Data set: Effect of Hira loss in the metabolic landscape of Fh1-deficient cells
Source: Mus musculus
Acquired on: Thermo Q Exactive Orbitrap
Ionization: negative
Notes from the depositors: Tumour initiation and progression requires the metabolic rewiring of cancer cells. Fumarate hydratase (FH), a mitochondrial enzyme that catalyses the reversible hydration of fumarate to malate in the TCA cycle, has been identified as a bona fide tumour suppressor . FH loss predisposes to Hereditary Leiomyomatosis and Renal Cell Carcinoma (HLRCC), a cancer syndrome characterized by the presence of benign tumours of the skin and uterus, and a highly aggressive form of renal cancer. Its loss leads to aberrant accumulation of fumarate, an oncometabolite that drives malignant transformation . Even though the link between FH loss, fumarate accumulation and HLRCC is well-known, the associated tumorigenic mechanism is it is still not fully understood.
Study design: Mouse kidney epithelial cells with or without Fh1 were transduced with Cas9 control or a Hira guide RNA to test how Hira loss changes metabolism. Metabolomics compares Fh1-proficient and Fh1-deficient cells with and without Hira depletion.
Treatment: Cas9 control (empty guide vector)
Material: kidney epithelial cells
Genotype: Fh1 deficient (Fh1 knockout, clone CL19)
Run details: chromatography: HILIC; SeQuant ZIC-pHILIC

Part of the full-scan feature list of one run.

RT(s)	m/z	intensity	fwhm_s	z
781	228.921	9.7e4	10	-
782	588.076	3.0e5	9	1
782	314.881	2.8e5	25	-
782	252.925	1.1e5	23	-
782	434.865	7.6e4	43	-
782	240.144	7.4e4	31	-
784	243.018	1.0e5	8	-
784	293.534	7.7e4	7	-
786	275.089	1.3e5	7	-
786	236.975	1.3e5	22	-
787	236.894	1.8e5	20	-
787	294.863	9.8e4	21	-
788	153.067	3.6e5	14	-
788	234.959	8.5e4	20	-
789	196.886	6.2e5	21	-
789	176.917	5.9e5	8	-
789	195.927	5.5e5	9	-
789	371.539	4.8e5	10	2
789	110.025	2.6e5	380	-
789	744.086	2.1e5	10	1
789	216.910	1.9e5	6	-
789	308.049	1.7e5	8	-
789	216.919	1.7e5	9	-
789	197.886	1.0e5	19	-
789	404.044	7.8e4	17	-
789	113.036	7.0e4	103	-
791	272.915	3.6e5	23	-
791	97.960	1.6e5	15	-
791	314.896	1.6e5	10	-
791	118.942	9.9e4	9	-
791	334.871	9.2e4	17	-
792	176.927	4.9e5	8	-
792	129.033	3.2e5	264	-
792	175.937	1.4e5	14	-
792	256.901	9.1e4	19	-
793	261.073	8.1e5	8	1
793	266.901	1.4e5	8	-
793	350.892	1.2e5	32	-
793	125.900	1.2e5	19	-
793	292.915	9.9e4	20	-
794	85.029	4.4e5	228	-
794	252.915	3.4e5	32	-
794	111.009	3.3e5	7	-
794	270.926	2.1e5	49	-
794	99.045	7.9e4	82	-
795	229.047	1.3e5	7	-
795	314.871	1.1e5	23	-
795	352.959	1.0e5	8	-
796	247.058	3.5e5	8	-
796	332.882	1.3e5	27	-
796	390.902	7.9e4	25	-
799	244.998	1.7e5	9	-
800	282.954	5.1e5	35	-
800	125.900	9.7e4	15	-
800	532.843	8.1e4	53	-
801	414.847	1.1e5	39	-
801	504.013	9.5e4	41	-
801	330.893	8.2e4	48	-
801	534.806	7.4e4	43	-
801	454.840	7.3e4	68	-
802	348.903	2.0e5	94	-
802	187.025	7.7e4	9	-
802	255.904	7.1e4	21	-
803	98.967	1.7e5	92	-
805	129.092	8.9e5	82	-
805	219.187	7.2e4	12	-
806	293.046	9.7e4	9	-
806	404.055	7.0e4	75	-
808	133.052	2.3e5	364	-
808	290.968	1.1e5	9	-
808	184.977	1.1e5	7	-
808	256.237	7.8e4	230	-
809	138.020	7.6e5	47	-
809	80.965	2.8e5	28	-
810	281.249	2.9e5	5	-
812	189.041	1.9e5	13	-
812	604.072	1.2e5	9	-
813	442.018	1.5e5	15	-
814	93.035	9.9e5	20	-
814	292.924	7.4e5	53	-
814	363.126	9.1e4	60	-
815	482.962	9.6e5	29	1
815	334.880	6.5e5	61	1
815	236.984	2.2e5	77	-
815	175.025	1.7e5	14	-
815	354.839	1.7e5	41	-
815	352.891	1.5e5	34	-
820	195.992	1.1e5	44	-
821	136.992	6.2e5	179	-
821	296.870	1.2e5	71	-
821	282.963	1.0e5	39	-
821	234.969	7.0e4	50	-
822	236.903	4.0e5	81	-
822	125.900	1.0e5	20	-
825	93.035	1.0e6	20	-
825	96.972	1.1e5	22	-
826	263.041	2.8e5	12	-
826	394.847	2.1e5	43	-
826	189.004	1.4e5	15	-
826	392.858	1.2e5	70	-
826	255.913	1.1e5	78	-
827	116.983	1.4e5	37	-
827	315.880	1.0e5	66	-
827	125.900	9.1e4	9	-
828	434.865	8.5e4	76	-
830	219.165	8.7e4	40	-
832	80.965	2.9e5	106	-
832	252.019	9.8e4	33	-
833	462.068	3.1e5	9	1
833	161.009	7.4e4	12	-
834	230.530	4.6e5	9	2
834	198.894	1.4e5	81	-
834	188.546	9.0e4	7	-
834	542.048	7.9e4	7	-
835	184.986	7.1e5	78	-
835	210.540	6.2e5	8	2
835	205.036	1.4e5	27	-
835	520.067	1.4e5	8	-
835	172.001	1.0e5	170	-
835	444.070	7.6e4	9	-
835	204.939	7.0e4	41	-
836	197.895	5.7e5	81	-
836	202.943	1.5e5	39	-
836	125.900	1.0e5	13	-
839	178.885	5.0e5	84	-
840	204.034	9.8e4	14	-
840	229.954	8.2e4	41	-
840	356.862	7.3e4	60	-
841	98.967	1.4e5	8	-
842	138.020	8.0e5	78	-
842	248.024	1.8e5	13	-
843	219.187	8.9e4	13	-
846	125.900	7.6e4	23	-
847	173.009	2.1e5	33	-
848	144.759	1.0e5	9	-
849	601.010	1.2e5	7	-
850	314.962	1.1e5	75	-
850	316.877	8.1e4	29	-
851	78.959	7.6e5	33	-
855	481.978	1.1e5	55	-
857	275.873	2.2e5	50	-
857	178.894	1.0e5	89	-
858	125.900	9.3e4	25	-
858	350.902	8.6e4	42	-
858	254.921	8.3e4	22	-
860	265.149	2.6e5	177	-
860	374.847	1.5e5	66	-
860	461.161	9.7e4	153	-
862	273.884	1.6e5	111	-
862	350.862	9.9e4	51	-
862	410.869	7.6e4	32	-
863	332.891	1.2e5	73	-
864	176.896	1.0e5	83	-
865	352.850	3.4e5	46	1
867	314.881	8.8e5	73	-
867	194.901	2.7e5	80	-
870	272.924	9.2e4	75	-
871	226.030	3.5e5	9	2
871	453.067	2.6e5	9	1
872	272.884	6.9e5	123	-
872	192.912	2.7e5	121	-
872	219.187	8.5e4	22	-
872	256.911	8.2e4	84	-
875	141.003	1.4e5	174	-
875	174.989	9.9e4	9	-
875	276.870	9.2e4	49	-
875	276.896	7.1e4	47	-
876	111.009	4.9e5	48	-
877	129.092	8.6e5	77	-
877	121.030	8.5e5	143	-
877	172.993	1.5e5	106	-
877	198.954	9.6e4	241	-
877	219.165	8.5e4	18	-
878	336.888	1.4e5	81	-
878	365.067	1.2e5	7	-
878	438.083	8.0e4	21	-
881	252.019	1.1e5	43	-
882	78.958	5.2e5	7	-
882	351.051	1.8e5	8	-
884	265.058	1.2e5	18	-
884	428.017	8.5e4	99	-
884	125.900	8.5e4	22	-
885	196.903	1.9e5	121	-
885	319.064	1.3e5	12	-
885	225.008	1.2e5	9	-
887	338.989	2.7e5	91	-
888	358.901	4.7e5	14	-
889	78.959	6.4e5	51	-
889	102.986	3.5e5	9	-
889	209.009	1.9e5	12	-
889	143.916	1.3e5	152	-
889	126.056	7.9e4	182	-
889	146.976	7.5e4	8	-
892	196.910	7.7e4	97	-
894	93.035	1.0e6	15	-
894	80.917	3.8e5	67	-
896	195.906	7.9e5	125	-
896	111.009	5.4e5	16	-
897	93.035	9.7e5	7	-
898	87.009	4.0e5	27	-
898	115.040	3.4e5	291	-
898	117.929	1.8e5	128	-
899	219.165	8.9e4	51	-
899	191.011	8.5e4	64	-
899	314.889	8.4e4	8	-
899	320.063	8.2e4	8	-
901	118.918	1.3e5	141	-
901	125.900	8.4e4	13	-
902	131.083	5.3e5	13	-
902	271.082	1.8e5	16	-
902	195.051	1.1e5	121	-
902	174.102	8.9e4	11	-
902	219.186	8.4e4	21	-
902	391.041	8.1e4	14	-
902	191.029	7.1e4	21	-
903	195.087	1.4e5	11	-
903	313.932	7.2e4	9	-
904	293.064	1.3e5	15	-
906	85.029	3.1e5	76	-
906	193.024	1.7e5	107	-
906	219.187	8.3e4	29	-
908	73.029	3.9e5	211	-
908	390.869	1.6e5	95	-
909	210.992	7.7e4	9	-
910	78.919	3.5e5	71	-
910	114.933	2.0e5	8	-
911	330.902	6.8e5	98	-
911	80.917	3.8e5	7	-
911	172.026	1.4e5	135	-
913	93.035	9.9e5	13	-
915	294.881	9.6e4	91	-
916	93.035	8.7e5	11	-
916	312.892	7.6e5	100	-
916	78.919	3.8e5	7	-
917	331.902	1.2e5	81	-
917	372.859	8.1e4	92	-
918	348.903	7.0e4	22	-
920	80.917	4.3e5	8	-
920	408.880	1.7e5	91	-
920	194.902	1.3e5	21	-
920	313.891	1.2e5	87	-
920	426.891	1.2e5	37	-
922	196.976	9.2e5	11	1
922	125.900	7.9e4	13	-
923	234.914	9.7e5	103	-
923	235.914	1.0e5	98	-
923	152.987	8.4e4	23	-
926	294.994	1.2e5	104	-
926	191.012	7.9e4	42	-
927	192.023	8.2e5	121	-
927	254.982	1.5e5	11	-
927	390.951	1.2e5	50	-
927	332.899	7.0e4	66	-
929	138.020	7.3e5	124	-
929	111.009	6.2e5	15	-
929	312.973	2.4e5	91	-
929	282.099	1.3e5	148	-
929	125.900	8.8e4	9	-
929	176.944	7.4e4	81	-
929	311.169	7.1e4	69	-
930	348.913	2.7e5	94	1
930	105.019	1.2e5	277	-
931	270.935	8.6e4	53	-
931	201.041	7.7e4	141	-
932	80.917	5.1e5	11	-
932	253.924	1.6e5	90	-
933	78.919	4.7e5	16	-
933	259.083	7.5e4	115	-
935	155.002	1.2e5	98	-
935	175.947	1.1e5	131	-
935	125.900	9.7e4	9	-
936	254.921	1.1e5	88	-
936	255.882	8.4e4	87	-
936	219.186	8.3e4	21	-
937	111.009	6.5e5	47	-
937	80.917	4.8e5	5	-
938	229.072	1.7e5	145	-
939	78.959	4.6e5	56	-
939	286.014	9.4e4	87	-
939	191.029	7.2e4	6	-
940	78.919	4.2e5	9	-
940	87.009	3.6e5	8	-
940	191.011	8.0e4	18	-
942	129.092	8.1e5	14	-
942	184.062	4.0e5	128	-
942	330.862	1.7e5	102	-
943	80.917	4.7e5	12	-
943	140.011	1.1e5	171	-
944	140.072	8.1e5	125	-
944	254.883	7.0e5	101	-
944	332.860	2.1e5	97	-
945	126.905	7.8e4	114	-
945	125.900	7.7e4	8	-
946	215.057	3.3e5	136	1
947	80.965	2.6e5	83	-
947	310.130	6.9e4	69	-
949	91.040	4.0e5	549	-
949	240.088	1.1e5	120	-
950	241.072	1.3e5	157	-
950	296.115	9.0e4	102	-
950	411.091	7.8e4	63	-
951	252.885	6.5e5	101	-
951	253.884	8.0e4	67	-
951	238.911	7.6e4	68	-
951	203.057	7.6e4	127	-
952	145.014	1.6e5	115	-
952	191.011	7.3e4	6	-
953	90.971	1.6e5	245	-
954	225.077	7.5e4	81	-
954	125.900	7.3e4	18	-
956	129.092	8.2e5	8	-
956	87.009	3.9e5	21	-
956	216.088	6.9e4	100	-
957	128.036	4.6e5	303	-
958	219.186	7.9e4	48	-
960	80.917	4.8e5	18	-
960	146.046	1.0e5	125	-
960	181.062	7.7e4	82	-
963	78.919	4.6e5	12	-
965	260.874	8.6e4	14	-
966	170.082	1.2e5	140	-
966	114.934	7.1e4	68	-
969	93.035	9.9e5	26	-
970	75.009	3.8e5	412	-
971	80.917	4.8e5	5	-
971	125.900	8.0e4	16	-
971	219.165	7.7e4	43	-
972	340.841	1.6e5	11	-
972	139.051	1.1e5	274	-
973	158.926	2.4e5	13	-
973	98.967	1.7e5	157	-
973	243.088	1.5e5	121	-
973	155.002	7.4e4	14	-
974	87.009	3.1e5	5	-
974	201.077	1.4e5	134	-
974	227.093	7.8e4	82	-
976	80.917	4.7e5	27	-
976	313.932	2.2e5	20	-
976	239.093	7.9e4	83	-
977	235.954	3.9e5	42	-
977	215.093	7.5e4	70	-
978	125.900	8.6e4	8	-
978	175.061	6.9e4	96	-
979	199.061	1.9e5	180	-
979	238.128	8.6e4	79	-
979	172.970	7.8e4	87	-
981	87.009	3.6e5	9	-
981	187.061	2.3e5	121	-
981	159.066	1.9e5	268	-
981	269.104	8.9e4	80	-
983	239.141	6.1e5	135	-
983	293.177	4.6e5	124	1
983	142.917	1.8e5	72	-
983	185.046	1.5e5	143	-
983	211.062	7.4e4	62	-
984	140.920	1.6e5	73	-
985	398.825	9.5e4	13	-
986	129.033	2.8e5	21	-
986	174.955	1.6e5	25	-
986	154.037	1.5e5	29	-
986	240.144	8.7e4	82	-
990	129.092	8.3e5	54	-
990	96.977	1.6e5	219	-
991	154.948	4.4e5	26	-
991	87.009	3.7e5	19	-
991	94.993	3.7e5	110	-
992	100.986	9.4e5	6	-
992	164.036	2.7e5	65	-
992	173.958	2.6e5	25	1
992	260.893	9.5e4	72	-
992	127.051	7.1e4	68	-
993	232.925	2.6e5	24	-
993	444.200	1.4e5	25	1
993	219.187	8.2e4	39	-
994	381.204	1.4e5	21	-
994	181.072	8.9e4	24	-
994	170.102	8.0e4	27	-
994	116.960	7.3e4	45	-
996	76.970	2.8e5	18	-
996	78.959	2.7e5	12	-
997	146.966	4.0e5	8	-
997	85.029	2.6e5	28	-
998	80.012	6.4e5	5	-
998	166.958	5.4e5	4	-
998	140.978	4.0e5	4	-
998	101.981	9.7e4	7	-
999	120.972	1.3e5	106	-
999	125.900	9.6e4	16	-
1000	156.943	1.1e5	7	-
1000	93.019	7.0e4	8	-
1001	118.952	3.2e5	12	-
1001	250.037	1.4e5	9	-
1001	136.962	1.4e5	7	-
1001	180.952	8.0e4	5	-
1001	272.019	7.9e4	6	-
1003	158.944	7.3e5	7	-
1003	224.916	6.5e5	21	-
1003	206.047	4.6e5	10	-
1003	312.012	2.2e5	7	-
1003	113.025	1.9e5	278	-
